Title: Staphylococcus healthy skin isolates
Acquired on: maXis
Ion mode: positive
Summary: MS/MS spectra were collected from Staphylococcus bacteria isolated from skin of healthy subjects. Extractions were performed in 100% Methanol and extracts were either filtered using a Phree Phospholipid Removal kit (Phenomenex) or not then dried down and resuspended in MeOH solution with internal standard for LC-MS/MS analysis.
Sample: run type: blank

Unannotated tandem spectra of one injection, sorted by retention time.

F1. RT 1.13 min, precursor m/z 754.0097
221.952:15
234.961:9
243.889:16
271.046:11
305.900:10
308.889:8
333.781:11
355.915:12
373.925:10
387.916:10
401.798:11
438.793:13
490.916:9
557.172:10
579.938:22
581.949:9
671.936:14
709.016:9
711.879:38
711.964:100
712.962:12
713.966:29

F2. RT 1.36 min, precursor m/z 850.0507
236.954:6
245.932:8
250.916:8
276.966:6
299.916:10
299.943:6
306.972:9
339.932:9
359.948:10
451.961:11
471.959:7
523.951:7
543.964:17
563.965:6
655.966:7
675.979:30
807.820:12
807.987:100
809.003:38
810.001:10
847.937:7
850.042:74

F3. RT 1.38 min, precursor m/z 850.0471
156.004:4
227.911:4
246.916:3
256.964:8
276.979:3
299.932:4
319.944:3
341.941:5
359.938:4
449.959:4
451.948:3
460.979:4
543.958:4
563.982:6
655.998:3
676.000:10
807.781:3
807.894:5
808.001:100
808.904:4
809.004:6
850.047:31

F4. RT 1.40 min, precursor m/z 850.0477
108.044:3
175.994:5
183.952:4
193.996:5
227.906:5
299.935:11
339.944:8
359.942:8
431.945:6
469.984:3
564.008:4
675.980:13
677.007:7
696.015:5
696.975:4
789.206:3
807.791:4
807.997:100
808.912:4
808.976:15
810.017:5
850.054:35

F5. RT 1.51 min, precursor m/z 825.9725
197.127:12
236.955:32
254.943:13
263.903:26
266.877:28
267.891:13
299.885:13
317.147:13
358.872:14
359.907:16
375.947:12
378.894:15
402.917:18
437.074:13
469.896:16
492.049:16
565.928:22
582.899:12
693.898:18
788.031:12
824.012:16
825.973:100

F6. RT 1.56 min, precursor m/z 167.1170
108.048:8
139.118:12
143.995:10
162.007:18
162.100:4
167.118:100

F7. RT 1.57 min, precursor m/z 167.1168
84.956:3
105.036:3
125.072:4
125.967:5
125.984:7
139.083:7
143.996:25
144.959:4
151.059:5
154.952:6
167.118:100

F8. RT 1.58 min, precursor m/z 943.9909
317.960:18
415.210:7
425.002:6
445.357:5
451.955:11
484.905:15
504.736:5
560.583:9
566.899:5
621.972:8
635.012:18
635.834:7
659.989:8
677.991:19
697.083:9
706.900:18
756.606:9
812.625:6
910.440:9
944.001:100

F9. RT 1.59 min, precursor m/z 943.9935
251.097:17
330.960:12
353.248:11
431.283:11
464.750:13
467.016:16
527.290:12
553.982:4
612.680:6
657.945:7
698.857:12
747.341:10
857.885:8
901.988:5
943.995:100

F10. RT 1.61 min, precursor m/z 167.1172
84.951:16
125.987:22
140.096:14
143.996:15
149.067:13
150.090:8
161.987:8
167.116:100

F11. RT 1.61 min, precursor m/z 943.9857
258.949:9
265.082:10
284.057:3
387.872:19
476.739:19
486.809:15
512.841:11
514.880:11
534.127:9
536.896:12
546.588:14
645.018:18
882.916:11
902.017:8
909.099:6
933.869:10
936.865:15
943.992:100

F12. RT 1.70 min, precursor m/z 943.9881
175.048:24
219.099:18
337.948:24
349.007:15
386.406:33
454.947:17
466.450:31
507.025:19
524.141:14
525.723:21
534.931:13
612.565:18
644.328:13
657.967:25
667.846:17
790.946:15
820.890:15
844.912:19
847.753:17
902.027:23
941.048:19
943.980:100

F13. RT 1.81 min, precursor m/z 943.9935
340.929:55
342.851:97
448.988:62
455.797:81
507.131:53
556.810:60
606.921:100
664.056:57
748.989:83
775.752:55

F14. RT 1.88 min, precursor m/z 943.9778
176.067:20
182.063:22
199.102:19
398.137:21
430.826:18
472.949:6
496.784:19
528.904:14
545.940:15
551.914:15
637.352:16
643.783:22
660.963:12
732.751:10
782.860:17
790.459:14
825.761:7
901.970:13
943.974:100

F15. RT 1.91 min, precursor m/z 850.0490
202.985:3
206.018:5
210.921:4
227.891:4
233.130:4
248.923:6
297.938:4
359.940:6
469.941:3
472.926:4
523.884:4
543.932:6
563.970:4
583.962:7
655.956:4
675.987:5
695.969:5
790.009:3
807.839:6
808.002:100
809.009:10
850.046:36

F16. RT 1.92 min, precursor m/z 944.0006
164.067:18
236.107:11
248.809:20
350.015:15
394.926:15
456.953:12
462.874:8
480.993:25
494.135:13
537.886:8
560.999:14
571.278:12
634.881:9
697.057:10
748.914:14
787.013:18
901.984:12
922.994:15
943.989:100

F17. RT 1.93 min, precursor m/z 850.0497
165.946:4
245.929:5
319.950:4
324.938:5
340.931:4
389.958:4
431.949:8
436.972:4
543.959:6
544.280:4
563.965:7
583.976:7
598.858:4
657.000:4
675.925:10
675.997:26
693.989:4
807.823:10
807.907:12
808.004:100
809.000:21
850.044:35

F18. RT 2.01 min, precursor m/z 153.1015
109.078:11
124.080:13
135.089:14
153.099:100

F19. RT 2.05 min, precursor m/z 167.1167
105.976:5
108.046:20
124.101:17
125.976:20
131.978:15
143.995:25
162.009:59
167.115:100

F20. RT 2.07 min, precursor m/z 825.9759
219.123:10
244.891:9
245.895:10
247.893:12
252.925:11
262.895:10
268.875:8
275.885:8
353.942:8
357.886:11
359.247:12
433.855:10
440.001:11
567.949:6
578.838:9
633.270:8
690.002:7
693.907:9
783.895:8
821.999:13
822.977:8
825.973:100

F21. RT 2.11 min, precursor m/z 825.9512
219.110:53
237.138:57
245.879:36
249.183:40
262.929:61
263.903:100
268.886:43
282.877:33
304.921:44
337.876:44
355.908:40
394.982:40
411.889:41
418.040:52
450.936:36
453.131:37
581.928:83
693.930:71
695.966:57
711.968:47
731.836:41
822.012:49

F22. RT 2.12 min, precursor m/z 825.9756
233.127:58
245.898:70
246.934:67
248.882:60
265.905:58
268.877:63
304.875:67
315.918:95
337.921:80
339.889:88
353.924:67
357.916:82
359.869:75
414.926:65
427.914:80
436.889:82
451.879:62
490.918:65
581.850:73
581.914:100
644.424:67
763.117:67

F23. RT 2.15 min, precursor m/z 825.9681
185.941:14
211.140:14
229.907:19
246.907:15
263.894:16
266.874:12
267.113:18
275.910:20
321.927:12
333.891:14
377.914:13
429.247:15
438.986:11
522.135:12
544.961:20
559.943:14
582.940:13
590.137:12
679.956:13
693.894:14
693.935:16
825.971:100

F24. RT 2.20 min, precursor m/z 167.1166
120.081:20
137.104:17
138.047:12
139.130:11
167.115:100

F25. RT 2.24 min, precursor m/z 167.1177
84.963:20
139.084:17
140.132:25
141.080:6
162.009:64
167.121:100

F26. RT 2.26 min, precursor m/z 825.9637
245.889:10
264.867:8
265.898:10
274.846:8
294.736:9
320.155:9
320.907:8
337.910:8
355.907:8
357.905:8
424.902:8
431.910:10
470.902:9
531.927:8
561.917:8
575.053:8
581.948:14
592.111:11
613.088:12
693.948:12
822.013:18
825.972:100

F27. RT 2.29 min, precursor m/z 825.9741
245.894:100
245.949:59
250.893:42
251.947:40
260.934:54
314.827:41
319.925:53
328.962:50
335.913:62
370.969:39
376.903:40
452.917:64
454.200:39
467.888:39
469.926:44
472.922:39
560.886:51
581.811:46
629.041:43
693.936:50
694.025:50
786.254:72

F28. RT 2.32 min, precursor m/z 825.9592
212.916:9
219.108:6
227.926:9
237.861:9
256.944:9
277.936:6
298.938:11
315.895:8
339.893:7
357.903:10
375.913:11
433.964:12
446.980:7
449.912:7
489.931:8
581.952:7
582.898:6
612.652:14
693.883:11
762.766:7
800.779:7
825.966:100

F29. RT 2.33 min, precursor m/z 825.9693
239.951:12
245.900:10
263.903:11
266.879:11
308.888:11
347.951:11
355.938:14
425.874:8
438.829:12
484.963:11
541.923:11
561.933:9
581.878:8
581.924:11
582.949:10
584.924:16
677.946:11
687.441:8
693.965:11
728.238:8
761.068:10
825.967:100

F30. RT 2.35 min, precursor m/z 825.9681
181.006:25
225.892:20
236.964:24
243.904:29
257.953:40
301.157:19
340.902:25
357.899:19
375.904:19
420.884:28
449.902:18
470.899:29
471.921:20
512.927:26
522.510:19
580.938:20
582.869:19
599.907:19
673.899:25
693.875:19
693.965:31
825.963:100

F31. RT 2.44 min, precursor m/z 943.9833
166.049:24
192.082:24
220.102:16
225.090:13
247.942:13
253.058:14
279.061:16
289.867:9
444.733:6
451.869:11
507.918:14
509.033:20
518.901:8
574.840:11
672.516:12
678.979:11
714.923:13
777.127:10
782.977:9
805.171:11
940.960:19
943.979:100

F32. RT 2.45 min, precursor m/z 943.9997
241.074:23
325.950:17
354.687:25
354.863:27
360.765:21
385.877:18
430.253:17
433.839:15
447.887:11
510.433:15
553.966:15
559.589:14
562.663:6
564.611:32
570.068:15
586.881:17
620.050:48
654.467:15
831.717:7
870.435:22
928.816:8
943.998:100

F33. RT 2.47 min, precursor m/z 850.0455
204.996:4
225.266:5
247.915:4
248.901:4
250.911:4
288.015:4
297.933:5
411.935:6
481.976:5
523.950:9
541.952:4
543.967:8
563.977:11
583.971:4
655.965:4
675.975:15
807.826:5
807.998:100
808.411:4
809.005:15
811.035:5
850.043:41

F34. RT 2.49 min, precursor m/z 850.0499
108.044:6
227.928:5
228.915:8
248.913:8
286.850:6
299.921:7
317.941:8
319.926:9
370.988:5
381.093:7
473.950:6
543.937:7
543.967:13
583.991:8
655.955:8
675.981:9
676.979:6
807.827:7
808.006:100
809.013:19
810.009:12
850.045:54

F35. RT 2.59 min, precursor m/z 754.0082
202.112:14
204.786:16
216.955:11
232.908:11
233.128:23
264.885:14
289.905:15
345.029:11
347.999:14
357.914:13
378.182:17
419.928:11
442.063:10
443.263:13
542.149:10
560.946:10
579.937:21
711.838:14
711.950:100
712.006:10
712.964:10
713.950:41

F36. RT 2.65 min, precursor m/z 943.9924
186.088:21
223.161:15
283.060:13
334.814:27
429.198:12
435.910:14
448.963:12
480.487:15
526.251:14
570.828:11
617.016:14
744.584:12
748.799:15
803.338:5
918.811:7
934.760:9
943.979:100

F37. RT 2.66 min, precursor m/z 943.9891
245.136:20
251.072:15
320.841:21
382.785:17
421.891:15
447.348:29
456.814:19
471.171:10
523.611:11
526.124:12
543.923:13
552.885:9
559.031:13
594.898:8
657.960:5
705.047:8
742.774:15
746.297:15
802.885:16
940.979:6
941.363:21
943.997:100

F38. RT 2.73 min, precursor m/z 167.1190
84.957:11
105.038:13
107.060:12
121.094:5
124.083:4
125.989:14
150.074:14
155.138:9
162.012:12
167.120:100

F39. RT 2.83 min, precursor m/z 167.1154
84.961:9
121.074:10
124.088:5
131.082:5
141.094:9
143.112:5
162.010:18
167.116:100

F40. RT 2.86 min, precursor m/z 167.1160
84.961:19
120.082:22
137.102:26
139.121:26
143.992:35
149.112:5
162.006:21
167.117:100

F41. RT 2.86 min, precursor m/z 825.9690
179.961:9
208.028:10
245.891:11
303.121:15
337.864:8
355.966:8
357.898:16
362.913:9
417.949:7
433.900:11
453.945:7
488.912:9
511.921:9
567.768:7
581.713:8
620.957:6
658.922:6
821.924:6
821.973:10
822.019:19
823.028:8
825.958:100

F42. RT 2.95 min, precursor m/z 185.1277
86.094:73
149.134:58
157.116:23
163.112:100

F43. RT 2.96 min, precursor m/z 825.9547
193.961:50
245.895:78
299.928:71
339.884:65
346.935:51
354.730:72
427.896:58
434.032:83
446.921:57
450.907:49
469.906:62
475.834:47
479.930:68
561.913:100
582.948:46
631.353:68
632.866:50
639.720:68
694.309:57
774.854:61
822.008:47
823.028:71

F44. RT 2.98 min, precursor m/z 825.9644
229.921:11
232.822:13
245.888:9
263.895:9
279.066:12
284.899:10
319.953:11
337.898:13
360.902:10
411.934:10
415.834:11
449.914:10
457.996:8
489.929:12
581.931:15
618.026:10
693.877:7
693.949:15
695.976:13
809.812:8
823.016:10
825.967:100

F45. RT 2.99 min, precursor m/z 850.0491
167.938:3
223.079:4
237.966:4
268.926:4
339.905:3
359.958:3
451.957:5
482.867:3
563.977:6
581.975:3
583.946:4
583.974:6
638.028:3
675.988:10
676.994:6
695.985:3
789.988:4
807.851:9
807.998:100
808.930:3
809.006:18
850.042:49

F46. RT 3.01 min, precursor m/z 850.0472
175.989:7
248.900:5
299.907:5
308.015:4
319.935:5
338.936:4
411.950:5
443.979:4
523.939:5
543.952:4
554.009:4
583.891:4
656.974:4
675.961:8
676.000:11
694.875:4
807.806:4
807.878:6
808.000:100
808.979:16
809.012:19
850.044:55

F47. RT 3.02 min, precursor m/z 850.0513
165.929:4
185.079:4
243.924:4
245.931:7
246.917:10
247.948:5
320.903:6
324.924:4
371.936:5
431.036:4
440.688:5
451.958:4
544.938:5
675.999:12
676.978:8
678.027:5
765.934:4
808.002:100
808.940:6
809.011:25
809.969:4
850.040:64

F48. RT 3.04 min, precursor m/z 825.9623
219.101:18
247.135:13
314.940:13
325.018:15
361.820:17
375.914:15
377.866:15
386.148:11
398.199:14
401.824:16
411.057:13
469.922:13
566.951:12
579.891:20
598.863:12
604.925:15
613.115:16
635.949:22
694.827:15
716.951:16
822.027:22
825.969:100

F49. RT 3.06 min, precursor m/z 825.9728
135.868:20
169.139:24
292.906:16
315.892:16
335.870:22
369.823:20
373.957:23
384.880:18
413.081:16
432.941:24
464.987:38
465.959:22
479.965:16
482.377:23
548.884:16
571.253:23
612.276:19
693.984:28
695.905:19
754.018:29
822.024:19
825.963:100

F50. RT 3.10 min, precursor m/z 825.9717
241.940:20
245.064:19
245.866:28
245.896:23
245.929:16
247.890:34
251.084:20
263.906:13
264.864:15
301.954:14
312.938:13
339.895:15
435.026:11
442.197:15
447.903:23
526.891:11
541.912:20
549.946:24
563.931:20
627.392:17
822.018:28
825.970:100

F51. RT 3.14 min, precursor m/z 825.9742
235.103:21
245.895:27
251.073:23
265.882:25
266.878:32
307.890:24
312.968:26
321.928:33
416.766:24
421.943:23
424.848:20
432.826:19
457.809:18
552.642:27
571.946:32
581.950:21
583.930:21
689.996:26
693.929:23
746.906:24
822.023:19
825.977:100

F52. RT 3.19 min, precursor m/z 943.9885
132.994:15
254.866:9
303.944:10
344.807:9
344.974:8
372.955:15
376.047:7
467.182:7
471.903:7
480.221:6
494.783:10
522.936:8
564.162:7
565.943:7
632.559:13
747.196:8
763.046:7
769.937:7
835.309:6
868.117:11
874.767:9
943.998:100

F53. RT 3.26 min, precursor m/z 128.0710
91.055:23
100.988:8
128.070:100

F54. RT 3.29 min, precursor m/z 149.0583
127.238:12
149.055:100

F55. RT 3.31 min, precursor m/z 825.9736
185.079:100
226.853:45
233.106:59
237.082:48
268.878:67
292.844:45
292.988:70
320.039:76
347.068:70
357.820:45
399.923:55
400.993:77
422.914:52
429.257:51
432.962:50
435.934:59
508.853:56
581.869:47
581.926:64
657.956:55
693.935:60
711.956:69

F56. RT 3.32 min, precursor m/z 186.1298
95.019:47
131.982:13
161.968:42
163.115:100
163.934:49
165.117:64
181.015:32
181.938:75
184.086:58

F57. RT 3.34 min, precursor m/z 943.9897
189.791:10
260.147:8
309.077:11
317.127:8
321.253:12
342.950:9
393.945:8
399.908:6
421.671:5
452.942:14
478.040:11
500.106:9
534.213:6
558.481:8
569.146:11
601.803:12
655.181:15
679.021:8
745.110:9
752.958:7
769.950:8
943.993:100

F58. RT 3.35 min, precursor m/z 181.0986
141.952:22
146.977:17
159.968:42
163.080:31
181.095:100

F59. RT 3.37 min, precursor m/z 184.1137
77.026:17
81.073:23
114.090:21
127.113:12
137.170:11
141.940:18
159.970:100
160.970:12
161.050:14
161.101:50
162.006:6
163.118:26
177.976:15
180.979:11
181.122:16

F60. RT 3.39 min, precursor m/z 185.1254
86.097:12
101.944:20
125.087:22
127.094:19
143.094:22
161.099:100
162.013:22
163.115:12
179.106:25
181.124:26
185.128:58

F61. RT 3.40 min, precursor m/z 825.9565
245.891:84
263.907:87
304.936:60
322.838:51
335.889:79
348.928:51
350.976:51
364.952:68
366.062:60
386.908:62
389.951:65
467.916:62
584.891:59
596.835:71
604.081:100
617.027:60
627.690:52
636.257:83
656.968:59
693.934:65
693.968:79
823.036:56

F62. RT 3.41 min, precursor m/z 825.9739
165.921:15
185.911:19
219.108:23
235.974:15
236.966:26
245.899:23
265.871:21
266.880:16
314.932:21
337.903:19
338.876:18
357.912:20
420.938:15
449.902:16
553.854:20
562.919:23
583.927:14
593.869:16
596.063:17
638.161:14
693.953:24
825.979:100

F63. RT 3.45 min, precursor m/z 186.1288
93.038:18
132.968:5
139.111:17
151.113:18
163.111:76
164.120:27
167.145:20
169.097:20
186.130:100
